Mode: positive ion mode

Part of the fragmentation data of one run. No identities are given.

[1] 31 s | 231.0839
**abundant (>40%)** 231.0839
**less abundant (10-40%)** 198.0484
**low abundance (<10%)** 209.0407 207.0181 206.9552 202.0140 200.0933 193.0715 189.1080 186.1254 186.0369 179.0508 132.0790 115.0375 101.0613 84.0820

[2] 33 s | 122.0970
**abundant (>40%)** 122.0962
**low abundance (<10%)** 104.0791

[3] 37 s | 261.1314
**abundant (>40%)** 261.1327
**less abundant (10-40%)** 259.1513 232.9901 213.9843
**low abundance (<10%)** 251.0483 246.0405 243.9660 233.0540 221.0476 215.0593 214.9880 205.0366 203.9076 201.1080 197.1488 190.0796 189.0004 155.0339

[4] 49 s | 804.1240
**abundant (>40%)** 183.0987
**less abundant (10-40%)** 644.0087 184.1009 181.0815
**low abundance (<10%)** 644.0530 635.1469 625.0716 622.0155 602.0294 495.0118 494.8135 480.9506 376.9421 316.8905 264.9951 188.0720 182.0921 123.0344

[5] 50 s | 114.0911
**abundant (>40%)** 114.0908
**low abundance (<10%)** 79.0534

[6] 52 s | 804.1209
**abundant (>40%)** 183.0989
**less abundant (10-40%)** 644.0045 181.0843
**low abundance (<10%)** 673.9777 647.5812 588.7255 552.9176 478.1309 451.0276 449.9985 442.0425 411.9728 348.9428 273.0897 185.1161 184.1042 183.0695 180.0843

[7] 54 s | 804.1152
**abundant (>40%)** 183.0990
**less abundant (10-40%)** 644.0129 181.0864
**low abundance (<10%)** 687.5081 677.7891 677.5865 642.9387 533.5662 492.0579 471.9362 384.1031 382.9749 340.0011 295.0788 255.0643 251.0574 184.0998 180.0976

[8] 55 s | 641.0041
**abundant (>40%)** 641.0122 603.0168 602.0359 601.1009 567.8223 557.6000 540.0035 520.0292 476.4338 455.9847 426.9890 411.0152 394.9757 340.9225 312.0324 217.0383 209.0640 120.9804

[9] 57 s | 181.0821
**abundant (>40%)** 181.0834
**less abundant (10-40%)** 159.9670 123.0416
**low abundance (<10%)** 171.0882 163.0290 133.0464 113.9593 97.9663 96.9948 81.9355

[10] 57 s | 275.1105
**abundant (>40%)** 275.1094
**less abundant (10-40%)** 187.0309
**low abundance (<10%)** 266.1828 235.9989 219.9255 216.9999 181.0476 163.1196 131.1277 87.0406

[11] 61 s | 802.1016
**abundant (>40%)** 183.0999 181.0836
**less abundant (10-40%)** 644.0004 622.0428 149.9492
**low abundance (<10%)** 684.1479 645.0105 548.9868 449.4655 412.8206 412.2443 410.8914 407.9634 394.1735 355.0256 308.9919 291.0025 180.0750

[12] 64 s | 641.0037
**abundant (>40%)** 641.0046
**less abundant (10-40%)** 602.0132 551.4375 537.4731 507.0615 479.1526 467.8522 439.9084 434.9586 411.0683 399.9275 381.0677 343.0198 334.1233 293.9828 188.9567 114.0918 97.0748

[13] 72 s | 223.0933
**abundant (>40%)** 223.0954
**low abundance (<10%)** 221.0808 216.9700 213.0087 206.0115 205.0397 202.0553 195.9583 162.0069 152.0998 125.0948

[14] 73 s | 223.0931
**abundant (>40%)** 223.0953
**low abundance (<10%)** 201.0806 201.0045 200.9774 199.9694 198.9601 188.0545 165.9943 140.0414 97.0610

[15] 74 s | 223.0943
**abundant (>40%)** 223.0964
**less abundant (10-40%)** 216.9686 190.0244
**low abundance (<10%)** 221.0749 193.9551 188.9628 180.9400 170.9655 163.0549 161.0575

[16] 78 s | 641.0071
**abundant (>40%)** 641.0046 602.0150
**less abundant (10-40%)** 615.9642 585.0550 584.0179 518.1027 517.9961 506.0195 438.7916 405.4839 401.9730 368.0909 292.9594 288.0724 252.0839 227.0610 223.0870 158.9563

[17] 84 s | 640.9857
**abundant (>40%)** 602.0190 540.0084 471.6607
**less abundant (10-40%)** 550.1023 549.0912 530.1320 507.0096 475.1198 387.0880 330.9998 328.8322 319.9510 316.9428 312.1824 277.0656 261.0609 225.0140 212.9139

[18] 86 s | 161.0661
**abundant (>40%)** 161.0645
**less abundant (10-40%)** 147.0490 132.9857
**low abundance (<10%)** 148.0552 142.9967 131.9718

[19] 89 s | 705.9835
**abundant (>40%)** 644.0105
**less abundant (10-40%)** 705.9812 645.0087
**low abundance (<10%)** 679.0057 628.1616 615.9639 602.0261 601.5744 582.0037 528.5388 519.1583 507.6516 443.0652 415.0804 345.2873 335.9702 322.0860 273.0966

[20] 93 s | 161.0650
**abundant (>40%)** 161.0650
**less abundant (10-40%)** 139.0499 99.0054
**low abundance (<10%)** 150.9973 150.0086 145.0196 138.0257 132.0751 100.9995

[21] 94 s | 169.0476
**abundant (>40%)** 169.0500 141.0514
**less abundant (10-40%)** 164.9864 126.0262
**low abundance (<10%)** 163.0149 160.0548 159.0129 157.0263 151.0910 143.9987 142.9854 137.0388 133.0141 122.9932 109.0222 108.0327

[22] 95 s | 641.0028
**abundant (>40%)** 640.9991 602.0184
**less abundant (10-40%)** 622.0062 603.0286 576.2691 526.9589 512.0655 461.9561 450.9093 391.9688 386.9585 383.6802 309.0342 271.0920 269.0193 248.9836 248.9082 217.0736

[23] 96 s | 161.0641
**abundant (>40%)** 161.0663
**less abundant (10-40%)** 148.0573 139.0550
**low abundance (<10%)** 138.0431 129.0332 88.9298

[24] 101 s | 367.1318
**abundant (>40%)** 321.1257
**less abundant (10-40%)** 277.0911 233.0764 207.0531
**low abundance (<10%)** 365.1735 323.1287 322.1300 295.0151 294.8693 260.1754 257.0746 251.0839 235.0522 225.0655 217.0666 211.0105 199.2042 186.0004

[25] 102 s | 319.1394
**abundant (>40%)** 319.1390
**less abundant (10-40%)** 262.1344 261.1312 255.0502 200.1285 196.0316 123.0803
**low abundance (<10%)** 302.0810 296.0085 239.1270 205.0268 182.9935 163.0796 152.9978 130.9984

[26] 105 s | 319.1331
**abundant (>40%)** 319.1368
**less abundant (10-40%)** 261.1305 127.0230
**low abundance (<10%)** 317.2082 317.1534 308.9308 301.1292 273.0916 267.9045 239.1099 233.0700 197.0605 196.0656 195.9606 194.8215 176.0925 147.0580 139.0877

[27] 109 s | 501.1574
**abundant (>40%)** 501.1613
**less abundant (10-40%)** 166.0826
**low abundance (<10%)** 499.1825 497.1198 462.1381 424.2303 417.0715 417.0283 369.1192 348.7714 332.9489 307.0211 283.1619 265.0876 252.8824 251.0908 183.0703 178.0859

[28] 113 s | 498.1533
**abundant (>40%)** 185.0791
**less abundant (10-40%)** 496.2249 409.1604 406.1503 369.1384 343.0667 299.1144 264.9410 251.1268 239.9851 233.0720 227.0863 217.0022 209.0406 202.0533 178.0719 167.0642 145.0506

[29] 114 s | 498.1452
**abundant (>40%)** 498.1501 347.1411 185.0795
**less abundant (10-40%)** 495.1237 478.2082 438.9955 418.0764 390.1318 318.0840 317.0887 299.1126 259.0667 249.1141 219.0242 170.0581 158.9952 125.0583 103.0393

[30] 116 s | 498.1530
**abundant (>40%)** 317.1400 206.0553 185.0806
**less abundant (10-40%)** 498.1484 495.1495 486.1341 442.9290 392.0496 299.1188 268.0893 252.0727 245.0733 227.1055 219.0087 210.0790 209.0782 167.0756 115.0389

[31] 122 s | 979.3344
**abundant (>40%)** 502.1603 501.1576
**less abundant (10-40%)** 374.2020
**low abundance (<10%)** 737.7552 713.0850 617.2062 508.5053 499.1854 499.1377 498.1576 462.2606 451.9773 445.9642 431.9697 361.0593 319.0874 268.1056 177.0925

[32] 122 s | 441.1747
**abundant (>40%)** 441.1732
**low abundance (<10%)** 439.2042 421.2216 395.0724 362.0007 356.1206 332.0746 329.9853 328.1501 309.0430 278.0838 204.0776 198.9125 194.0426 185.0451 183.0116 113.0126 109.0645

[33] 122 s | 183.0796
**abundant (>40%)** 183.0771 161.0668
**less abundant (10-40%)** 159.9677 131.9744
**low abundance (<10%)** 178.9838 165.0950 154.0615 141.0500 139.0452 136.0785 125.0593 123.0608 117.0363 95.0836 91.0532

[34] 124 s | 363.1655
**abundant (>40%)** 363.1637
**less abundant (10-40%)** 305.1562
**low abundance (<10%)** 327.0820 320.0999 318.1122 303.1533 271.0277 248.0843 247.0638 241.0569 215.0868 203.0431 195.9890 193.0916 166.0873 143.1359

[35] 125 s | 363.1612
**abundant (>40%)** 363.1611
**low abundance (<10%)** 331.0784 318.1090 306.1606 305.1577 303.1612 287.1467 278.9442 268.0409 241.0786 237.0815 198.1011 194.0537 192.0092 157.0251 151.0256 133.0657 89.0613

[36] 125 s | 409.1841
**abundant (>40%)** 409.1826
**less abundant (10-40%)** 365.1430 233.0706
**low abundance (<10%)** 407.2055 392.2046 391.1935 366.1636 357.2295 347.3130 345.0029 321.1220 311.0802 311.0033 251.0884 243.0605 233.0438 140.0621 131.0009

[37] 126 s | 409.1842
**abundant (>40%)** 407.1801 391.1891 365.1488 239.0943
**less abundant (10-40%)** 404.0362 345.1295 324.9417 291.0058 277.1008 251.0797 243.0566 238.7467 226.0590 209.0335 207.0540 158.9359 155.1078 131.1151

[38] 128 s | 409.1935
**abundant (>40%)** 409.1899
**less abundant (10-40%)** 407.1859 391.1942 267.9843
**low abundance (<10%)** 406.6736 392.1954 305.0742 282.1180 281.0536 279.1026 269.1259 261.0643 239.1359 239.0799 237.1030 235.1344 213.1176 98.9733

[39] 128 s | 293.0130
**abundant (>40%)** 293.0163
**low abundance (<10%)** 291.1237 290.2761 277.1123 271.8517 267.0163 237.1040 219.0151 207.0558 204.9798 202.1018 186.9968 184.0773 172.0489 153.0611 149.0944 141.0931 109.1016

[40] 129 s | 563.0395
**abundant (>40%)** 293.0119
**less abundant (10-40%)** 385.1625 301.1024 295.0097 294.0189
**low abundance (<10%)** 534.9877 467.0444 459.1306 378.0074 363.0085 311.0291 295.1166 292.9760 291.0946 283.1045 271.0356 197.1068 156.0107

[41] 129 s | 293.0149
**abundant (>40%)** 293.0159
**low abundance (<10%)** 291.0896 289.3545 281.0924 278.0229 276.1315 264.0568 236.1035 236.0571 231.0886 223.0843 195.0365 194.1255 167.1012 166.0936 139.0455 123.0415 102.0910

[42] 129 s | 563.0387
**abundant (>40%)** 293.0127
**less abundant (10-40%)** 295.0080 294.0180
**low abundance (<10%)** 561.2875 561.2172 508.9216 493.1308 482.1233 423.1303 417.2117 334.0998 311.0178 295.1128 271.0107 265.0811 253.1933 161.0045 151.0442

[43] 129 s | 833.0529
**abundant (>40%)** 293.0115
**less abundant (10-40%)** 563.0402 294.0122 211.0903
**low abundance (<10%)** 827.0699 747.9772 608.0953 586.5372 565.0387 560.0796 535.1737 502.0539 335.0526 295.0128 293.7582 292.1616 258.0709 209.0822

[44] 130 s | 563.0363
**abundant (>40%)** 293.0138
**less abundant (10-40%)** 295.0111 294.0222
**low abundance (<10%)** 495.1796 481.1260 472.9718 469.1845 347.0333 345.0029 311.0258 297.1318 295.1488 295.0978 294.1101 271.0329 254.0381 181.0848 115.0768

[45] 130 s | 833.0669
**abundant (>40%)** 293.0151
**less abundant (10-40%)** 563.0360 294.0169
**low abundance (<10%)** 771.2805 667.1364 656.9560 656.0427 565.0455 559.2175 523.5838 519.6849 516.9673 456.4736 311.0130 271.0352 257.0775 209.0772 189.0732

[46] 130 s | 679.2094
**abundant (>40%)** 409.1845
**less abundant (10-40%)** 629.1843 410.2008 410.1731 225.0782
**low abundance (<10%)** 640.6468 612.1943 597.0240 511.0798 409.1369 345.0108 320.1415 307.1123 288.2025 268.0809 263.0597 240.1114 151.0775

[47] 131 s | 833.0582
**abundant (>40%)** 293.0140
**less abundant (10-40%)** 565.1044 563.0435 294.0248 271.0349
**low abundance (<10%)** 744.8701 696.2580 683.3683 629.5800 595.7551 479.9307 401.9649 384.1585 334.2051 311.0239 295.0183 241.1464 204.1212

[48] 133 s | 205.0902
**abundant (>40%)** 205.0910
**less abundant (10-40%)** 183.0796
**low abundance (<10%)** 189.9960 187.1024 186.9902 181.0358 163.0263 161.0635 149.9987 143.0073 126.0444 116.9893 109.1003

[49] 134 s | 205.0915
**abundant (>40%)** 205.0912
**less abundant (10-40%)** 183.0793 161.0626
**low abundance (<10%)** 203.0209 191.0104 189.0486 188.0723 174.0739 171.0511 163.0309 159.0073 145.0103 141.0903 139.0451 137.0033 126.0460 100.1114 98.9767

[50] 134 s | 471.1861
**abundant (>40%)** 471.1850
**less abundant (10-40%)** 469.2752 468.2536 266.2850 234.0887 156.0513
**low abundance (<10%)** 433.1047 398.0411 390.6734 324.0972 310.0790 300.0576 295.0893 270.0671 235.0904 171.0773 170.1156 149.0129

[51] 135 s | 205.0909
**abundant (>40%)** 205.0914
**less abundant (10-40%)** 183.0768 161.0638
**low abundance (<10%)** 194.0016 191.0198 183.0410 182.0043 181.0344 172.0399 148.0569 146.9375 139.0520 137.0123 125.0041 112.0291

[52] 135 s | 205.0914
**abundant (>40%)** 205.0910
**less abundant (10-40%)** 183.0773
**low abundance (<10%)** 197.0413 195.0612 191.1391 190.0078 189.0390 181.0428 175.0688 167.0295 164.1201 164.0336 161.0636 150.9844 143.0840 139.0447 126.0438 125.0566

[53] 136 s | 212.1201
**abundant (>40%)** 212.1219
**less abundant (10-40%)** 195.0920 119.0624
**low abundance (<10%)** 197.0928 193.1145 191.0152 182.9952 181.0604 175.1215 175.0738 167.0701 161.0598 151.1130 140.0564 139.0811 137.0870 125.9877 94.0638

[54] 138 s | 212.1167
**abundant (>40%)** 212.1194
**less abundant (10-40%)** 161.0653
**low abundance (<10%)** 196.0937 195.0965 193.1364 193.1197 164.0110 150.0342 119.0593 94.0637

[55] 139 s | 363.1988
**abundant (>40%)** 363.2027
**less abundant (10-40%)** 361.1834
**low abundance (<10%)** 354.1267 292.9212 271.0872 259.1044 257.0118 242.0668 233.0689 230.1199 225.0752 209.1636 181.0504 174.9995 165.0589 163.0409 115.0342 86.1028

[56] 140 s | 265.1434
**abundant (>40%)** 265.1454
**less abundant (10-40%)** 248.1386 239.1189 193.0839 184.1318 133.0652 111.0422
**low abundance (<10%)** 247.1337 221.1202 219.0886 199.1154 194.0879 187.1068 175.0744 147.0563 145.1016 131.0866 130.0732

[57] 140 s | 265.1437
**abundant (>40%)** 265.1450
**low abundance (<10%)** 252.0883 230.0556 229.1312 219.1360 211.1183 211.0344 205.1230 193.0885 189.0900 175.0771 173.1212 161.0975 147.1201 147.0818 125.1179 95.0428 93.0728

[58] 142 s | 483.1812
**abundant (>40%)** 483.1864
**less abundant (10-40%)** 481.2373
**low abundance (<10%)** 480.6711 419.6584 408.1292 318.1602 298.0930 250.0304 241.0723 239.1113 236.1243 211.1224 193.0609 189.0089 181.0701 166.0794 161.0063 137.0581

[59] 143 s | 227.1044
**abundant (>40%)** 227.1051
**less abundant (10-40%)** 205.0905
**low abundance (<10%)** 225.0657 207.0654 204.9721 196.0777 189.0389 164.0555 164.0325 163.0255 161.0661 145.0170 141.0849 138.0559 133.0308 126.0425 121.1004 97.0294

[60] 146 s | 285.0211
**abundant (>40%)** 285.0229 156.0121
**less abundant (10-40%)** 283.1535 157.0156 108.0450 92.0503
**low abundance (<10%)** 257.0545 213.1089 189.0861 174.9990 174.9523 164.0748 156.9844 139.1155 110.0973 109.0445 96.0432 95.0512

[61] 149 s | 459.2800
**abundant (>40%)** 459.2831 177.1128 133.0847 89.0591
**less abundant (10-40%)** 265.1704
**low abundance (<10%)** 415.2481 415.2256 327.2001 283.1769 241.0894 239.1562 239.0881 221.1393 178.1219 175.0977 134.0929 121.9274 103.0373

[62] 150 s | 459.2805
**abundant (>40%)** 459.2827 177.1117 133.0857 89.0580
**less abundant (10-40%)** 371.2226 221.1364
**low abundance (<10%)** 457.1996 441.2558 415.2589 408.1983 401.1518 327.2053 309.1888 283.1781 265.1724 134.0879 131.0738 87.0439

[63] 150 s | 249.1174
**abundant (>40%)** 249.1164
**less abundant (10-40%)** 227.0998 205.0903 161.0657
**low abundance (<10%)** 210.0630 207.0553 204.0782 196.0841 189.0450 183.0735 181.0372 177.0469 171.1179 171.0776 166.9778 163.0322 152.0620 129.0750

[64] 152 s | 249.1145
**abundant (>40%)** 249.1145
**low abundance (<10%)** 221.1188 206.0962 205.0907 204.0810 203.0688 193.0842 189.0943 187.0874 183.0802 175.1172 170.0693 161.0801 157.0001 147.0999 141.0728 130.0747 128.0621

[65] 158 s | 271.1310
**abundant (>40%)** 271.1316
**less abundant (10-40%)** 251.0772 249.1113 233.0719 227.1029 207.0546 193.0521 152.0526
**low abundance (<10%)** 248.9944 236.0768 226.0521 220.1156 197.0921 189.0223 181.0158 170.9586 170.1317 165.0900

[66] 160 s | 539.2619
**abundant (>40%)** 539.2682
**less abundant (10-40%)** 537.2913
**low abundance (<10%)** 481.2589 449.0446 341.0341 339.1760 339.0948 330.0439 287.9841 283.1549 248.0637 241.0573 235.0774 226.0651 217.0368 181.0484 159.0600 155.0667

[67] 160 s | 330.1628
**abundant (>40%)** 330.1601
**less abundant (10-40%)** 311.1229 308.1541 307.1054
**low abundance (<10%)** 312.1328 293.1154 264.1309 241.0868 239.0747 237.0929 219.0913 211.0846 197.1162 183.0812 169.1310 163.0573 163.0197 161.0117

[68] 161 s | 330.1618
**abundant (>40%)** 330.1627
**less abundant (10-40%)** 308.1491 286.1320 237.0946 233.1059
**low abundance (<10%)** 316.1287 309.1490 285.1141 283.1204 263.0899 211.0915 196.1153 191.0811 180.0708 177.1653 154.0543 149.1463 147.0511

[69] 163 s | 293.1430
**abundant (>40%)** 293.1432
**less abundant (10-40%)** 271.1316
**low abundance (<10%)** 283.0984 277.0919 273.0173 270.0650 259.0831 254.0800 251.0865 249.1158 233.0776 227.1047 210.1112 193.1416 175.1442 151.0405 145.0147 120.0456

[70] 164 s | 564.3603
**abundant (>40%)** 564.3654 547.3291
**less abundant (10-40%)** 548.3352 505.1308 379.1401 367.0447 263.1449 239.1029 237.0361 223.1263 181.0520 177.1114 133.0780 107.0695 104.0382 89.0581
**low abundance (<10%)** 170.0822 141.0211

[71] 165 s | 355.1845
**abundant (>40%)** 355.1832
**low abundance (<10%)** 353.6772 353.1708 352.6798 342.1194 341.0233 338.2509 311.0925 285.1449 235.0746 226.1258 207.0508 198.1107 193.0648 178.9311 167.0217 149.0091 89.0630

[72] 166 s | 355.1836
**abundant (>40%)** 355.1827
**low abundance (<10%)** 353.1801 352.6739 339.0836 338.1596 331.1697 330.6574 318.1633 297.1171 262.0860 225.0267 203.0616 193.0350 177.1107 170.1134 163.0273 145.0210 129.0528

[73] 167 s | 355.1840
**abundant (>40%)** 355.1837
**low abundance (<10%)** 353.1955 352.6786 352.1701 332.1733 331.1611 315.3246 307.0886 288.0737 279.1047 247.0383 229.0793 215.0609 207.1208 207.0444 194.1077 175.0205 127.0756

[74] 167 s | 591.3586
**abundant (>40%)** 591.3618 177.1131 133.0871 89.0582
**less abundant (10-40%)** 309.1883 221.1362 178.1170 131.0697
**low abundance (<10%)** 547.3327 503.3002 485.3040 441.2712 415.2520 353.2115 327.2038 283.1732 222.1426 175.0971
